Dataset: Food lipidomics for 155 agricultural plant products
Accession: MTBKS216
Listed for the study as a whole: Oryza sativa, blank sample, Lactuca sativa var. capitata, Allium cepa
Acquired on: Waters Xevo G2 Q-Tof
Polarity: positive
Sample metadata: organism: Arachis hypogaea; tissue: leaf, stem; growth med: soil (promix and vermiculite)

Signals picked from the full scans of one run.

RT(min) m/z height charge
0.06 149.925 4.8e2 -
0.07 190.956 8.7e2 -
0.08 146.981 3.8e2 -
0.10 171.152 6.9e2 -
0.13 188.959 5.9e2 -
0.13 149.931 8.4e2 -
0.13 149.019 3.3e2 -
0.13 198.158 4.1e2 -
0.14 170.130 6.6e2 -
0.14 146.980 4.0e2 -
0.14 197.000 4.6e2 -
0.16 144.983 9.2e2 -
0.16 111.095 4.0e2 -
0.18 155.974 4.1e2 -
0.20 182.982 3.6e2 -
0.21 190.959 6.5e2 -
0.22 149.933 7.6e2 -
0.22 365.103 1.0e3 -
0.23 159.073 7.5e2 -
0.23 219.029 7.3e2 -
0.23 455.130 1.4e3 -
0.23 171.147 1.1e3 -
0.23 150.080 6.4e2 -
0.25 127.039 1.4e3 -
0.25 162.080 4.3e2 -
0.26 111.055 1.9e3 -
0.26 156.043 1.6e3 -
0.26 303.049 1.5e3 -
0.26 184.083 1.3e3 -
0.26 441.154 1.2e3 -
0.26 145.051 8.2e2 -
0.26 427.177 6.8e2 -
0.26 163.077 6.1e2 -
0.26 336.108 5.9e2 -
0.26 373.136 5.9e2 -
0.26 287.058 5.8e2 -
0.26 171.066 4.2e2 -
0.28 259.021 1.9e3 -
0.28 212.120 1.5e3 -
0.28 321.099 1.4e3 -
0.28 139.086 1.2e3 -
0.28 180.089 1.0e3 -
0.28 160.074 9.4e2 -
0.28 155.155 8.7e2 -
0.28 168.065 8.3e2 -
0.28 238.091 7.4e2 -
0.28 170.067 7.4e2 -
0.28 177.055 7.0e2 -
0.28 311.129 6.1e2 -
0.28 100.075 5.7e2 -
0.28 123.054 4.8e2 -
0.28 207.154 4.7e2 -
0.28 205.115 4.5e2 -
0.28 165.050 4.4e2 -
0.29 371.145 1.4e3 -
0.29 235.158 1.4e3 -
0.29 217.072 1.0e3 -
0.29 138.058 1.0e3 -
0.29 130.160 7.3e2 -
0.29 341.139 6.9e2 -
0.29 153.097 3.6e2 -
0.29 166.089 3.5e2 -
0.31 275.072 1.7e3 -
0.31 319.128 9.6e2 -
0.31 153.129 7.2e2 -
0.31 207.139 6.9e2 -
0.31 209.153 5.5e2 -
0.31 245.138 4.8e2 -
0.31 143.111 3.7e2 -
0.32 229.145 2.0e3 -
0.32 155.108 1.8e3 -
0.32 225.148 1.5e3 -
0.32 227.127 1.2e3 -
0.32 239.127 8.6e2 -
0.32 153.055 6.9e2 -
0.32 645.290 6.6e2 -
0.32 209.081 6.0e2 -
0.32 219.173 5.8e2 -
0.32 251.168 5.0e2 -
0.32 123.044 4.2e2 -
0.32 237.113 4.2e2 -
0.32 169.086 4.0e2 -
0.32 185.117 3.7e2 -
0.32 115.040 3.6e2 -
0.34 442.260 1.7e3 -
0.34 241.144 1.6e3 -
0.34 221.192 1.3e3 -
0.34 247.061 1.3e3 -
0.34 445.202 1.2e3 -
0.34 163.131 9.7e2 -
0.34 254.130 8.8e2 -
0.34 145.047 7.6e2 -
0.34 167.069 7.0e2 -
0.34 173.119 6.6e2 -
0.34 253.146 6.5e2 -
0.34 193.127 5.4e2 -
0.34 139.111 4.7e2 -
0.34 273.172 4.3e2 -
0.34 333.095 3.4e2 -
0.36 301.069 1.8e3 -
0.36 331.079 1.1e3 -
0.36 328.209 1.0e3 -
0.36 163.040 9.1e2 -
0.36 265.190 3.5e2 -
0.36 165.130 3.2e2 -
0.38 171.148 1.8e3 -
0.38 135.044 1.4e3 -
0.38 283.058 1.2e3 -
0.38 323.087 9.6e2 -
0.38 284.065 8.0e2 -
0.38 394.204 5.1e2 -
0.38 161.061 4.3e2 -
0.39 208.132 1.9e3 -
0.39 149.929 1.0e3 -
0.39 275.193 8.3e2 -
0.39 188.958 5.7e2 -
0.39 309.205 4.4e2 -
0.41 137.060 1.7e3 -
0.41 195.137 7.7e2 -
0.41 274.114 7.3e2 -
0.41 155.103 7.0e2 -
0.41 293.212 5.2e2 -
0.41 311.218 5.0e2 -
0.41 213.141 4.5e2 -
0.42 291.195 1.7e3 -
0.42 301.056 1.1e3 -
0.44 181.123 1.7e3 -
0.44 211.130 5.3e2 -
0.44 213.097 5.0e2 -
0.46 283.154 1.3e3 -
0.46 311.128 5.6e2 -
0.48 309.196 3.3e2 -
0.49 177.056 3.4e2 -
0.51 199.181 8.5e2 1
0.51 286.081 8.2e2 -
0.51 190.957 6.0e2 -
0.51 323.127 5.7e2 -
0.51 197.001 4.7e2 -
0.53 215.160 1.1e3 -
0.53 188.956 6.8e2 -
0.53 195.136 6.1e2 -
0.53 318.112 3.5e2 -
0.54 175.111 1.5e3 -
0.54 158.152 3.3e2 -
0.55 267.184 1.5e3 -
0.55 170.129 7.1e2 -
0.55 349.232 4.1e2 -
0.56 391.286 8.7e2 -
0.56 215.156 7.0e2 -
0.56 327.153 6.7e2 -
0.56 200.064 3.6e2 -
0.56 182.986 3.5e2 -
0.57 325.143 1.1e3 -
0.57 188.959 6.7e2 -
0.57 291.197 4.2e2 -
0.57 257.184 4.0e2 -
0.59 197.006 5.0e2 -
0.60 249.208 1.2e3 -
0.60 327.004 3.8e2 -
0.62 249.204 7.7e2 -
0.62 147.931 7.0e2 -
0.62 144.983 4.4e2 -
0.63 149.930 7.9e2 -
0.63 271.093 4.0e2 -
0.63 172.172 3.3e2 -
0.65 149.022 5.0e2 -
0.65 144.986 4.5e2 -
0.66 188.958 8.6e2 -
0.66 353.138 5.3e2 -
0.66 293.214 5.7e2 -
0.66 197.000 5.1e2 -
0.67 171.148 9.0e2 -
0.67 283.184 7.5e2 -
0.70 285.113 8.1e2 -
0.70 226.202 7.9e2 -
0.70 171.151 6.5e2 -
0.70 144.983 5.7e2 -
0.71 188.961 5.1e2 -
0.71 170.125 4.1e2 -
0.71 185.104 3.2e2 -
0.72 275.201 9.7e2 1
0.72 155.976 5.1e2 -
0.72 182.982 5.0e2 -
0.73 203.031 6.7e2 -
0.74 177.127 5.1e2 -
0.74 203.036 5.1e2 -
0.75 295.228 4.0e2 -
0.75 283.182 3.7e2 -
0.75 146.979 3.6e2 -
0.75 218.156 1.3e3 1
0.75 214.152 7.6e2 -
0.75 283.176 6.8e2 -
0.75 275.197 6.8e2 -
0.75 285.112 6.5e2 -
0.75 147.931 1.0e3 -
0.75 190.959 7.1e2 -
0.75 170.134 3.7e2 -
0.75 301.105 3.5e2 -
0.76 218.152 1.4e3 -
0.76 228.066 9.4e2 -
